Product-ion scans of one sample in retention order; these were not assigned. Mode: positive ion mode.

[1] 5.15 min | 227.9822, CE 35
Big peaks, over 30%: 186.8523

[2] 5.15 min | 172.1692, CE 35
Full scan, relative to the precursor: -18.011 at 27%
Big peaks, over 30%: 130.8965,154.0306

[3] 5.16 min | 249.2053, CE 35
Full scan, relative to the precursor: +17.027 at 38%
Big peaks, over 30%: 173.0086
Mid-size peaks, 5 to 30%: 116.9022,174.9303,203.0823,205.1441,207.9209,209.0381,220.8958,228.1248,231.0749
Small peaks, up to 5%: 95.9863,178.0191,226.2482

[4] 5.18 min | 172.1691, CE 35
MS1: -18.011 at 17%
Big peaks, over 30%: 130.8607
Mid-size peaks, 5 to 30%: 129.8731,153.9425

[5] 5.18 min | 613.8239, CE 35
Big peaks, over 30%: 242.9706,280.0422,357.3006,585.4349,596.3140
Mid-size peaks, 5 to 30%: 572.7056

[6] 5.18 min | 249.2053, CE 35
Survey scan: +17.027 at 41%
Big peaks, over 30%: 173.0052
Mid-size peaks, 5 to 30%: 100.9008,175.0165,202.9243,208.0645,209.1296,231.0254
Small peaks, up to 5%: 137.8703,176.1184,221.1178

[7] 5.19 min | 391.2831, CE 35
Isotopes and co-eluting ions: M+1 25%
Big peaks, over 30%: 148.8594,167.0131,261.7519,278.9173,279.9408
Mid-size peaks, 5 to 30%: 149.9989,167.8544,347.0029,351.0210,375.0833,382.0447,383.4237
Small peaks, up to 5%: 291.7787,378.1293

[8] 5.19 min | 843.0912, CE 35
Big peaks, over 30%: 824.7034

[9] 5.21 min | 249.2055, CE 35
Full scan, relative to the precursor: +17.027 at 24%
Big peaks, over 30%: 172.9626
Mid-size peaks, 5 to 30%: 174.8710,190.9842,202.9357,221.0116,228.9570,230.9376
Small peaks, up to 5%: 193.2257

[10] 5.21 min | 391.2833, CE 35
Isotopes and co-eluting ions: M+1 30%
Big peaks, over 30%: 148.9062,149.9328,167.0004,278.9815,351.3016
Mid-size peaks, 5 to 30%: 158.0112,167.8209,259.2019,261.2204,266.2309,279.9922,336.2396,356.7793,374.3084

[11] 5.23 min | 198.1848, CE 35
Big peaks, over 30%: 156.8392
Mid-size peaks, 5 to 30%: 78.9767,82.9675,93.0273,96.8638,99.9368,106.8781,110.9286,120.9599,122.9898,125.0883,135.0817,141.9989,180.1189

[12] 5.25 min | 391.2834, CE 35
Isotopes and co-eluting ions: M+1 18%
Big peaks, over 30%: 148.9040,149.9157,278.8865,279.9433
Mid-size peaks, 5 to 30%: 243.8889,260.2849,261.2916,305.9904,329.0558,335.7067,351.2303,371.7148,373.7549,375.1025

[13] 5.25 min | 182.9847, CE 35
Big peaks, over 30%: 141.9645

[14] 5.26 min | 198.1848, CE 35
Big peaks, over 30%: 82.9236,96.9721,107.0892,111.0613,114.0103,120.9476,156.7994
Mid-size peaks, 5 to 30%: 69.0426,93.0296,99.9616,101.9193,128.1346,142.1833,163.0921

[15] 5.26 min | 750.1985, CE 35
Big peaks, over 30%: 230.0548,242.4258,714.3651

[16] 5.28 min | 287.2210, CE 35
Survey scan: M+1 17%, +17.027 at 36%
Big peaks, over 30%: 245.1184,250.9879,268.9892
Mid-size peaks, 5 to 30%: 163.0885,187.1344,214.0882,215.0024,227.0818,246.0972,263.7729

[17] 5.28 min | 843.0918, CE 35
Big peaks, over 30%: 375.1807,410.1887,824.6962
Mid-size peaks, 5 to 30%: 717.4824

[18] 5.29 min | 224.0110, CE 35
Big peaks, over 30%: 182.9125,207.1302
Mid-size peaks, 5 to 30%: 195.0673,201.0045,202.1808
Small peaks, up to 5%: 97.1093,177.8232,186.9071,206.2178

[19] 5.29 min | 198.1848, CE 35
Big peaks, over 30%: 82.9256,156.9279,180.0617
Mid-size peaks, 5 to 30%: 86.0626,93.1001,94.8999,106.9490,114.0859,121.1372,125.0002,128.0252,156.0859,163.1375,180.9417

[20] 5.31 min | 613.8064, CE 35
Big peaks, over 30%: 505.4498
Mid-size peaks, 5 to 30%: 371.1289,455.0359,568.1234

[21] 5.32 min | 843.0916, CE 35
Big peaks, over 30%: 825.5840

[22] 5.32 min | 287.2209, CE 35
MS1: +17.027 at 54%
Big peaks, over 30%: 148.9805,227.1338,229.2378,245.2427,245.9382,269.0621
Mid-size peaks, 5 to 30%: 175.0932,223.0132,225.2169,239.1736,240.9106,259.2280,263.9567,270.2476

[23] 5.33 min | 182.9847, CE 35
Big peaks, over 30%: 141.8521

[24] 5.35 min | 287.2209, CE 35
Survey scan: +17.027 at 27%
Big peaks, over 30%: 177.1812,251.2698,265.9181,266.9366,269.1332,270.3022
Mid-size peaks, 5 to 30%: 132.9722,147.1619,179.1715,185.1913,214.2122,225.0837,245.8280,284.0645

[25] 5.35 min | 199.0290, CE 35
Big peaks, over 30%: 157.9413
Mid-size peaks, 5 to 30%: 71.0240,93.0247,96.9102,110.9569,122.8790,136.9831,180.9918
Small peaks, up to 5%: 68.9326,94.9743,107.0145,124.1633,128.9614,171.2239

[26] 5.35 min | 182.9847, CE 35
Big peaks, over 30%: 141.8785

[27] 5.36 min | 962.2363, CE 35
Big peaks, over 30%: 915.9749

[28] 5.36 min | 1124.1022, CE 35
Big peaks, over 30%: 667.9478,992.0032
Mid-size peaks, 5 to 30%: 599.9288

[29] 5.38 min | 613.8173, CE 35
Big peaks, over 30%: 309.4169,510.6534,596.5269

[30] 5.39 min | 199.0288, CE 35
Big peaks, over 30%: 157.8691
Mid-size peaks, 5 to 30%: 94.9236,101.0939,123.9888,127.0129,137.0752,156.1756
Small peaks, up to 5%: 68.0137,96.9705,157.0554

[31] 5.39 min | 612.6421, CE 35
Big peaks, over 30%: 268.9498,378.9703,547.4604,548.1268,595.1844

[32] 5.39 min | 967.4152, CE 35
Big peaks, over 30%: 747.5208,923.4517,949.7922

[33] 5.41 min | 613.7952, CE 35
Big peaks, over 30%: 595.0260,595.7576
Mid-size peaks, 5 to 30%: 221.1274,283.0488,501.1908,580.8746

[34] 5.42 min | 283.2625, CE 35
Big peaks, over 30%: 205.2366,242.0113,264.9867
Mid-size peaks, 5 to 30%: 89.1166,92.9044,95.1185,133.0545,163.1124,177.0371,225.2604,226.1325,229.1825

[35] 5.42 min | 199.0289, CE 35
Big peaks, over 30%: 157.9551
Mid-size peaks, 5 to 30%: 82.9929,97.0331,110.8805,163.1447,171.0959,180.9264
Small peaks, up to 5%: 69.0167,97.9945,114.1367,121.0344,135.1611,137.0188,140.1418

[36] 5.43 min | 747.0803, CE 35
Big peaks, over 30%: 457.7334,646.8620

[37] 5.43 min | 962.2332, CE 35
Big peaks, over 30%: 876.2333,917.4152,932.2189,952.4763

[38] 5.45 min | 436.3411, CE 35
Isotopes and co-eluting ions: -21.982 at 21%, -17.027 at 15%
Big peaks, over 30%: 391.0309
Mid-size peaks, 5 to 30%: 389.9991,406.1869,417.7776
Small peaks, up to 5%: 203.1227,236.0618,263.7844,274.8487,279.0204,306.2277,314.9537,395.2458,398.3462

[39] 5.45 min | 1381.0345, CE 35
Big peaks, over 30%: 460.3025

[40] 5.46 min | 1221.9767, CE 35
Big peaks, over 30%: 878.0786,978.1382,989.9576,1089.9724
Mid-size peaks, 5 to 30%: 442.9691,547.8975,765.8778,778.9498,867.2434,890.2703,979.1434,991.1401,1091.0439
Small peaks, up to 5%: 684.4619

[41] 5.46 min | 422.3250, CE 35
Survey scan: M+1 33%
Big peaks, over 30%: 391.1961
Mid-size peaks, 5 to 30%: 192.9720,257.0053,261.0529,279.2041,286.2618,333.2106,343.0711,375.9826,381.0553,405.2007
Small peaks, up to 5%: 374.1527

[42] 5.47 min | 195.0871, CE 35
Big peaks, over 30%: 138.0042
Mid-size peaks, 5 to 30%: 133.0172,153.8768
Small peaks, up to 5%: 139.1450,163.0534,166.8124,177.1466

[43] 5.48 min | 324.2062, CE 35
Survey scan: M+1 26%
Big peaks, over 30%: 268.1646
Small peaks, up to 5%: 212.1117

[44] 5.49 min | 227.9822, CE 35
Big peaks, over 30%: 186.8650
Small peaks, up to 5%: 210.0474

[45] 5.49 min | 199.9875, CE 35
Big peaks, over 30%: 158.8169
Small peaks, up to 5%: 182.1797

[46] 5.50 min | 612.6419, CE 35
Big peaks, over 30%: 339.1019,376.2887

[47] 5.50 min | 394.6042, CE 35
Big peaks, over 30%: 140.8492,195.9797,336.9358,349.3867,353.1055,376.0783

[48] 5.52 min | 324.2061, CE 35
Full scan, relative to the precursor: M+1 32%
Big peaks, over 30%: 268.2214
Small peaks, up to 5%: 212.1396

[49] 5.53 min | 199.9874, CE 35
Big peaks, over 30%: 158.7989
Small peaks, up to 5%: 182.1423

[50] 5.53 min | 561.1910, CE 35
Big peaks, over 30%: 364.3902,445.3722,506.6043,515.7653,552.2241

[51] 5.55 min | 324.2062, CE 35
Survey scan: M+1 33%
Big peaks, over 30%: 268.2093
Small peaks, up to 5%: 212.0828

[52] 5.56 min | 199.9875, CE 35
Big peaks, over 30%: 158.8687
Small peaks, up to 5%: 182.0973

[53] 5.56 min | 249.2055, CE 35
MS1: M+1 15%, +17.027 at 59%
Big peaks, over 30%: 173.0890,230.9890
Mid-size peaks, 5 to 30%: 114.8766,116.9107,203.1269,209.1805
Small peaks, up to 5%: 161.0882,165.1309,179.1259,208.0810,221.1590

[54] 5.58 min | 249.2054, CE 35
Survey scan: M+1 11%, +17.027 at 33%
Big peaks, over 30%: 172.9373
Mid-size peaks, 5 to 30%: 100.8978,115.0432,116.9223,175.0078,203.1393,230.9852
Small peaks, up to 5%: 206.7601,209.0738

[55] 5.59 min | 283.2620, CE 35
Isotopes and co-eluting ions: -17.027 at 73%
Big peaks, over 30%: 241.9551,265.2475
Mid-size peaks, 5 to 30%: 107.1214,133.1168,149.1885,177.0173,195.0720,213.1201,225.0552,239.1759,240.9483,247.1422
Small peaks, up to 5%: 98.8840,237.0811

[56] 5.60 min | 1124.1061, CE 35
Big peaks, over 30%: 937.6621,1101.6871

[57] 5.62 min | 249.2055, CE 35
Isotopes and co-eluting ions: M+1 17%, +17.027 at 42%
Big peaks, over 30%: 172.9348
Mid-size peaks, 5 to 30%: 114.9526,116.9061,230.9766
Small peaks, up to 5%: 100.9739,176.0627,190.9179,193.0847,202.9342

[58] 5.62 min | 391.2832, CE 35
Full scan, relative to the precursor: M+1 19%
Big peaks, over 30%: 149.0421,150.0274,278.9619,279.9368
Mid-size peaks, 5 to 30%: 167.0934,257.7933,260.2474,347.9471,351.2620,360.7963
Small peaks, up to 5%: 199.8042,283.0200,292.1879,375.4143

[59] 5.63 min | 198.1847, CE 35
Big peaks, over 30%: 93.0366,94.9622,96.9615,107.0034,157.0094,180.1877
Mid-size peaks, 5 to 30%: 82.0253,82.9115,84.9545,124.8595,135.1096,181.1024

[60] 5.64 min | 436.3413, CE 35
Big peaks, over 30%: 391.1429,418.4878
Mid-size peaks, 5 to 30%: 408.1976
Small peaks, up to 5%: 395.2409,400.2887

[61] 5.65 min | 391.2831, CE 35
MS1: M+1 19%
Big peaks, over 30%: 148.9777,150.0204,278.8234,279.8891
Mid-size peaks, 5 to 30%: 167.9921,261.3279,317.8847,335.8636,357.2938,375.0698
Small peaks, up to 5%: 332.8000,333.6724,342.4186,351.2635

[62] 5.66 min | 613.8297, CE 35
Big peaks, over 30%: 357.1349,455.2385,514.7370,593.8881

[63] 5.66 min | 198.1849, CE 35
Big peaks, over 30%: 82.9676,95.0472,156.8728,179.8993
Mid-size peaks, 5 to 30%: 71.0296,81.0838,92.9973,100.0749,106.9788,108.8890,121.1009,125.1471,177.8914,182.0563

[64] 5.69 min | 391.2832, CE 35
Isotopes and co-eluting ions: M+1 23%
Big peaks, over 30%: 148.9524,150.0182,167.0410,261.8455,280.0580,351.0423
Mid-size peaks, 5 to 30%: 113.9772,167.9956,211.1403,279.2889,373.9616,375.4032
Small peaks, up to 5%: 265.2217,345.9741

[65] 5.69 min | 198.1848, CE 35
Big peaks, over 30%: 80.8939,121.0179,156.9887,179.9815
Mid-size peaks, 5 to 30%: 82.8798,93.0459,95.0228,97.0827,100.0135,109.0235,110.9220,123.9849,127.8967,138.9459

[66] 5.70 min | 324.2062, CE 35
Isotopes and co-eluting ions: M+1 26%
Big peaks, over 30%: 268.0399,269.2334
Small peaks, up to 5%: 212.1399,213.0439,288.8488

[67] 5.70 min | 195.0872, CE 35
Big peaks, over 30%: 138.0218
Mid-size peaks, 5 to 30%: 88.8993,132.9381,152.9797,154.0067,177.0439
Small peaks, up to 5%: 94.9477,150.8568,166.9250

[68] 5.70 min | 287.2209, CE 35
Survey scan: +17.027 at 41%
Big peaks, over 30%: 198.9445,223.9055,246.0192,251.1199,256.1915,269.0416
Mid-size peaks, 5 to 30%: 124.9849,187.1178,188.7980,215.1482,222.8615,228.1504,229.1990,257.1653

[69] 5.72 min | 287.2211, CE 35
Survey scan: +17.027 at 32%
Big peaks, over 30%: 177.0814,199.1976,224.9956,227.0791,227.9754,269.2149
Mid-size peaks, 5 to 30%: 111.0981,161.1942,245.2155,245.8275,257.0150,263.8659

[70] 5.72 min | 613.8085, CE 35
Big peaks, over 30%: 280.8302,415.5099,455.1361,524.1109,535.1409,566.7185,568.3215,570.0856,596.3875,601.2195,603.8219
Mid-size peaks, 5 to 30%: 383.9749,397.2733,595.5827

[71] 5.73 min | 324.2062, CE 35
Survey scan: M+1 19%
Big peaks, over 30%: 269.1537
Mid-size peaks, 5 to 30%: 268.2393
Small peaks, up to 5%: 289.0371,307.3567

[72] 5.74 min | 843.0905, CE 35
Big peaks, over 30%: 454.1177

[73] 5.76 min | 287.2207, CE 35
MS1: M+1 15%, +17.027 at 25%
Big peaks, over 30%: 171.9519,189.1655,199.0441,225.0592,269.2081
Mid-size peaks, 5 to 30%: 196.8844,214.1168,227.0428

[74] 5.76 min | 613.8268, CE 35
Big peaks, over 30%: 459.2139,461.4951,508.1800,543.9488,587.0555,591.0194,595.7055,599.3455
Mid-size peaks, 5 to 30%: 272.9583,308.8372,375.1869,397.1506,415.4865

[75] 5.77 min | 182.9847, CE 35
Big peaks, over 30%: 141.9022

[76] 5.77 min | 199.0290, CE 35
Big peaks, over 30%: 157.9611
Mid-size peaks, 5 to 30%: 69.0693,99.9358,106.9576,111.0591,114.0637,121.1623,153.0710,163.1886,171.1087,181.1285
Small peaks, up to 5%: 69.9139,92.9523,115.0126

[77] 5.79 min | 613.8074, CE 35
Big peaks, over 30%: 271.5218,427.7592

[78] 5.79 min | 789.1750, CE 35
Big peaks, over 30%: 466.1953,729.5850

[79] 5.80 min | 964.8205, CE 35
Big peaks, over 30%: 535.4941,945.7775
Mid-size peaks, 5 to 30%: 910.3535

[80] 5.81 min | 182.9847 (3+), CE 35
Big peaks, over 30%: 141.8314
Small peaks, up to 5%: 159.6783

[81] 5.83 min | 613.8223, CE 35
Big peaks, over 30%: 244.0181,301.3484,353.1439,473.3344,548.8653,587.6067,604.6285
Mid-size peaks, 5 to 30%: 288.1235,357.0424,455.4037,543.9843,551.5271,570.2424,571.7183

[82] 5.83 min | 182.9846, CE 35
Big peaks, over 30%: 141.8630
Small peaks, up to 5%: 165.0493

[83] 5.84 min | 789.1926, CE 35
Big peaks, over 30%: 367.8664,544.1171,720.8189,752.8821

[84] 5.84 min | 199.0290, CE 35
Big peaks, over 30%: 157.9235
Mid-size peaks, 5 to 30%: 68.9291,82.9865,93.0050,94.9363,97.0598,99.9988,107.0155,110.9561,163.1827,181.0779
Small peaks, up to 5%: 80.9119,135.1222,180.1916

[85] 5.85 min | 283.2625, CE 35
Big peaks, over 30%: 241.9449,265.2632
Mid-size peaks, 5 to 30%: 129.0341,132.9420,154.9957,156.9252,177.1095,191.1949,195.0806,219.2755,223.2473,239.1603,241.2798,247.1187

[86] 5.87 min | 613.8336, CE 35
Big peaks, over 30%: 336.2781,371.2851,455.2477,569.3548,595.7616,596.4831
Mid-size peaks, 5 to 30%: 264.9837,315.9422,355.9658,362.9919,550.4058

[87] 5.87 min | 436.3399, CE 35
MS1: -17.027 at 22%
Big peaks, over 30%: 391.1024
Mid-size peaks, 5 to 30%: 390.0566,417.8707
Small peaks, up to 5%: 149.1248,166.8630,249.0931,279.0623,335.0225,370.4165,394.8163

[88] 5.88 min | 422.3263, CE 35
Big peaks, over 30%: 391.1355
Mid-size peaks, 5 to 30%: 301.7777,323.1248,335.9719,380.9961,386.3061,404.2794,405.1680,408.3987,412.8199
Small peaks, up to 5%: 174.9614,256.9809,279.1299,347.2029

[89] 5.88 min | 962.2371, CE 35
Big peaks, over 30%: 825.7742
Mid-size peaks, 5 to 30%: 697.9740

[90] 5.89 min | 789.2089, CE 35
Big peaks, over 30%: 727.5707,770.8761,775.4792

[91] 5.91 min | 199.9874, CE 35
Big peaks, over 30%: 158.8191

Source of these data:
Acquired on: LTQ-FT (Thermo Fisher Scientific)
Sample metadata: a blank or control run
Dataset: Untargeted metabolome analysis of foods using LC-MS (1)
